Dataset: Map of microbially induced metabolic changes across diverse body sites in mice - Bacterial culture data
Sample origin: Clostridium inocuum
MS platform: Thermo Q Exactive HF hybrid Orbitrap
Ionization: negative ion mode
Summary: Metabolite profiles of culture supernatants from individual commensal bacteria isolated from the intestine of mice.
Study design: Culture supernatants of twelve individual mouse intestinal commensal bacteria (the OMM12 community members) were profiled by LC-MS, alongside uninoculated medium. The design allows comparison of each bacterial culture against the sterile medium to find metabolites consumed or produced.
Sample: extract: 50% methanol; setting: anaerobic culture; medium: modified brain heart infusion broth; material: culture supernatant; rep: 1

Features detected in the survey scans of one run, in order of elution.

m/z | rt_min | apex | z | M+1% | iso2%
185.949 | 6.00 | 2.7e4 | - | - | -
262.092 | 6.00 | 1.9e4 | - | - | -
85.029 | 6.00 | 1.8e4 | - | - | -
186.113 | 6.00 | 1.5e4 | - | - | -
498.015 | 6.00 | 1.5e4 | - | - | -
243.097 | 6.00 | 1.3e4 | - | - | -
194.990 | 6.00 | 9.6e3 | - | - | -
296.064 | 6.01 | 1.5e4 | - | - | -
465.158 | 6.03 | 3.1e4 | 1 | 18 | -
277.154 | 6.04 | 5.0e4 | 1 | 15 | -
229.118 | 6.04 | 3.9e4 | - | - | -
259.056 | 6.04 | 1.4e4 | - | - | -
493.262 | 6.04 | 1.0e4 | - | - | -
180.899 | 6.05 | 7.8e4 | - | - | -
104.035 | 6.05 | 1.9e4 | - | - | -
100.953 | 6.05 | 1.3e4 | - | - | -
138.906 | 6.05 | 1.0e4 | - | - | -
144.943 | 6.06 | 6.9e4 | - | - | -
235.925 | 6.06 | 6.3e4 | - | - | -
336.857 | 6.06 | 4.4e4 | - | - | -
404.844 | 6.06 | 1.3e4 | - | - | -
387.285 | 6.06 | 1.1e4 | - | - | -
453.233 | 6.08 | 8.5e4 | 1 | 23 | -
116.928 | 6.08 | 7.3e4 | - | - | -
314.207 | 6.08 | 4.3e4 | 1 | 19 | -
360.195 | 6.08 | 2.2e4 | 1 | 22 | -
206.996 | 6.08 | 1.9e4 | - | - | -
84.990 | 6.09 | 6.5e4 | - | - | -
129.016 | 6.09 | 4.2e4 | - | - | -
136.909 | 6.09 | 3.5e4 | - | - | -
475.179 | 6.09 | 3.2e4 | 1 | 21 | -
491.153 | 6.09 | 1.2e4 | - | - | -
340.222 | 6.10 | 7.6e4 | 1 | 18 | -
201.037 | 6.10 | 4.1e4 | - | - | -
311.100 | 6.10 | 3.5e4 | 1 | 15 | -
327.063 | 6.10 | 2.9e4 | - | - | -
147.938 | 6.10 | 2.1e4 | - | - | -
253.082 | 6.10 | 1.9e4 | - | - | -
339.152 | 6.10 | 1.2e4 | - | - | -
396.212 | 6.10 | 1.0e4 | - | - | -
414.064 | 6.11 | 2.9e4 | 1 | 14 | -
306.093 | 6.11 | 2.1e4 | - | - | -
379.087 | 6.11 | 1.0e4 | - | - | -
172.985 | 6.13 | 2.2e4 | - | - | -
258.097 | 6.13 | 1.3e4 | - | - | -
503.285 | 6.14 | 7.3e4 | 1 | 25 | -
302.149 | 6.14 | 2.3e4 | - | - | -
192.932 | 6.14 | 1.8e4 | - | - | -
299.097 | 6.14 | 1.8e4 | - | - | -
191.931 | 6.15 | 4.9e4 | - | - | -
242.077 | 6.15 | 2.0e4 | - | - | -
274.888 | 6.15 | 1.9e4 | - | - | -
229.045 | 6.16 | 4.0e4 | - | - | -
150.055 | 6.16 | 3.1e4 | - | - | -
112.962 | 6.16 | 2.7e4 | - | - | -
293.149 | 6.16 | 2.7e4 | - | - | -
118.930 | 6.16 | 1.2e4 | - | - | -
472.831 | 6.16 | 1.1e4 | - | - | -
113.007 | 6.18 | 4.2e4 | - | - | -
247.111 | 6.18 | 2.6e4 | - | - | -
228.061 | 6.18 | 1.6e4 | - | - | -
111.020 | 6.18 | 1.5e4 | - | - | -
295.111 | 6.18 | 1.0e4 | - | - | -
306.156 | 6.19 | 9.7e4 | 1 | 13 | -
84.990 | 6.19 | 7.3e4 | - | - | -
123.911 | 6.19 | 2.4e4 | - | - | -
352.161 | 6.19 | 1.9e4 | - | - | -
391.172 | 6.19 | 1.2e4 | - | - | -
283.126 | 6.20 | 9.1e4 | 1 | 10 | -
112.963 | 6.20 | 6.1e4 | - | - | -
273.071 | 6.20 | 2.3e4 | - | - | -
351.113 | 6.20 | 2.1e4 | - | - | -
426.836 | 6.20 | 1.5e4 | - | - | -
299.100 | 6.20 | 1.3e4 | - | - | -
342.129 | 6.21 | 9.9e3 | - | - | -
363.113 | 6.22 | 2.4e4 | - | - | -
84.990 | 6.24 | 9.2e4 | - | - | -
113.008 | 6.24 | 5.3e4 | - | - | -
329.114 | 6.24 | 4.4e4 | 1 | 12 | -
151.996 | 6.24 | 3.1e4 | - | - | -
397.101 | 6.24 | 1.5e4 | - | - | -
431.100 | 6.24 | 1.2e4 | - | - | -
408.210 | 6.24 | 1.0e4 | - | - | -
303.061 | 6.24 | 1.0e4 | - | - | -
129.975 | 6.25 | 4.0e4 | - | - | -
283.119 | 6.25 | 3.1e4 | - | - | -
267.091 | 6.25 | 2.4e4 | - | - | -
262.910 | 6.25 | 1.1e4 | - | - | -
293.149 | 6.26 | 4.6e4 | 1 | 16 | -
358.179 | 6.26 | 3.6e4 | - | - | -
112.977 | 6.26 | 1.7e4 | - | - | -
453.197 | 6.27 | 4.3e4 | 1 | 22 | -
634.322 | 6.27 | 3.1e4 | 1 | 32 | -
394.194 | 6.27 | 2.4e4 | - | - | -
475.179 | 6.27 | 1.8e4 | - | - | -
361.136 | 6.27 | 1.7e4 | - | - | -
243.061 | 6.27 | 1.3e4 | - | - | -
121.913 | 6.28 | 8.7e4 | - | - | -
112.976 | 6.28 | 2.3e4 | - | - | -
190.842 | 6.28 | 1.4e4 | - | - | -
159.869 | 6.29 | 7.2e4 | - | - | -
263.139 | 6.29 | 5.6e4 | 1 | 16 | -
123.911 | 6.29 | 3.5e4 | - | - | -
182.873 | 6.29 | 3.0e4 | - | - | -
290.970 | 6.29 | 1.9e4 | - | - | -
331.126 | 6.29 | 1.8e4 | - | - | -
98.906 | 6.29 | 1.3e4 | - | - | -
399.113 | 6.29 | 1.1e4 | - | - | -
112.975 | 6.30 | 2.1e4 | - | - | -
358.957 | 6.30 | 1.2e4 | - | - | -
112.995 | 6.31 | 2.3e4 | - | - | -
165.902 | 6.31 | 1.2e4 | - | - | -
102.948 | 6.32 | 9.9e4 | - | - | -
180.875 | 6.33 | 7.9e4 | 1 | 9 | -
112.995 | 6.33 | 2.9e4 | - | - | -
112.975 | 6.33 | 2.8e4 | - | - | -
356.005 | 6.33 | 2.6e4 | 1 | 35 | -
179.883 | 6.33 | 2.2e4 | - | - | -
426.166 | 6.33 | 1.9e4 | - | - | -
316.165 | 6.33 | 1.7e4 | - | - | -
292.985 | 6.34 | 6.2e4 | - | - | -
598.850 | 6.34 | 5.2e4 | - | - | -
614.824 | 6.34 | 3.2e4 | - | - | -
396.889 | 6.34 | 2.9e4 | - | - | -
556.046 | 6.34 | 1.8e4 | - | - | -
423.944 | 6.34 | 1.6e4 | - | - | -
112.665 | 6.34 | 1.5e4 | - | - | -
491.931 | 6.34 | 1.5e4 | - | - | -
113.307 | 6.34 | 1.5e4 | - | - | -
330.898 | 6.34 | 1.4e4 | - | - | -
630.798 | 6.34 | 1.3e4 | - | - | -
674.853 | 6.34 | 1.2e4 | - | - | -
344.217 | 6.34 | 1.2e4 | - | - | -
251.802 | 6.34 | 1.1e4 | - | - | -
530.863 | 6.35 | 8.5e4 | 1 | 10 | 13
224.998 | 6.35 | 4.7e4 | - | - | -
360.972 | 6.35 | 4.1e4 | - | - | -
462.181 | 6.35 | 1.7e4 | - | - | -
179.879 | 6.35 | 1.3e4 | - | - | -
355.957 | 6.36 | 2.8e4 | - | - | -
235.119 | 6.36 | 2.2e4 | - | - | -
510.879 | 6.36 | 2.1e4 | - | - | -
698.862 | 6.36 | 2.0e4 | - | - | -
152.977 | 6.36 | 1.6e4 | - | - | -
220.964 | 6.36 | 1.2e4 | - | - | -
332.999 | 6.36 | 1.0e4 | - | - | -
279.108 | 6.37 | 7.5e4 | 1 | 13 | -
192.928 | 6.37 | 4.3e4 | - | - | -
428.959 | 6.37 | 3.3e4 | - | - | -
690.876 | 6.37 | 2.1e4 | - | - | -
578.866 | 6.37 | 1.6e4 | - | - | -
734.824 | 6.37 | 1.6e4 | - | - | -
564.934 | 6.37 | 1.4e4 | - | - | -
625.244 | 6.37 | 1.4e4 | - | - | -
234.100 | 6.37 | 1.3e4 | - | - | -
392.894 | 6.39 | 3.3e4 | - | - | -
557.257 | 6.39 | 3.3e4 | - | - | -
287.970 | 6.39 | 2.8e4 | - | - | -
422.936 | 6.39 | 2.4e4 | - | - | -
732.856 | 6.39 | 2.4e4 | - | - | -
664.869 | 6.39 | 2.2e4 | - | - | -
331.001 | 6.39 | 2.0e4 | - | - | -
398.885 | 6.39 | 1.2e4 | - | - | -
460.881 | 6.39 | 1.1e4 | - | - | -
424.935 | 6.39 | 1.0e4 | - | - | -
84.990 | 6.40 | 1.0e5 | - | - | -
489.269 | 6.40 | 7.5e4 | 1 | 28 | -
182.976 | 6.40 | 4.1e4 | - | - | -
146.908 | 6.40 | 1.8e4 | - | - | -
748.830 | 6.40 | 1.4e4 | - | - | -
250.963 | 6.41 | 8.1e4 | - | - | -
521.911 | 6.41 | 7.4e4 | 1 | 42 | -
159.869 | 6.41 | 2.9e4 | - | - | -
181.017 | 6.41 | 1.8e4 | - | - | -
624.033 | 6.41 | 1.1e4 | - | - | -
666.838 | 6.42 | 3.9e4 | - | - | -
249.032 | 6.42 | 2.5e4 | - | - | -
706.850 | 6.42 | 1.8e4 | - | - | -
423.944 | 6.42 | 1.6e4 | - | - | -
317.051 | 6.42 | 1.6e4 | - | - | -
741.847 | 6.42 | 1.5e4 | - | - | -
630.875 | 6.42 | 1.0e4 | - | - | -
182.873 | 6.43 | 2.9e4 | - | - | -
553.859 | 6.43 | 1.6e4 | - | - | -
646.853 | 6.43 | 1.1e4 | - | - | -
463.879 | 6.43 | 1.1e4 | - | - | -
638.862 | 6.43 | 1.0e4 | - | - | -
402.905 | 6.44 | 5.1e4 | - | - | -
546.837 | 6.44 | 3.9e4 | - | - | -
112.977 | 6.44 | 3.4e4 | - | - | -
112.975 | 6.44 | 3.3e4 | - | - | -
496.947 | 6.44 | 2.2e4 | - | - | -
538.886 | 6.44 | 1.8e4 | - | - | -
180.927 | 6.44 | 1.7e4 | - | - | -
219.983 | 6.44 | 1.4e4 | - | - | -
108.006 | 6.44 | 9.5e3 | - | - | -
688.830 | 6.45 | 7.8e4 | - | - | -
266.931 | 6.45 | 6.4e4 | - | - | -
401.911 | 6.45 | 5.2e4 | 1 | 39 | -
538.879 | 6.45 | 3.8e4 | - | - | -
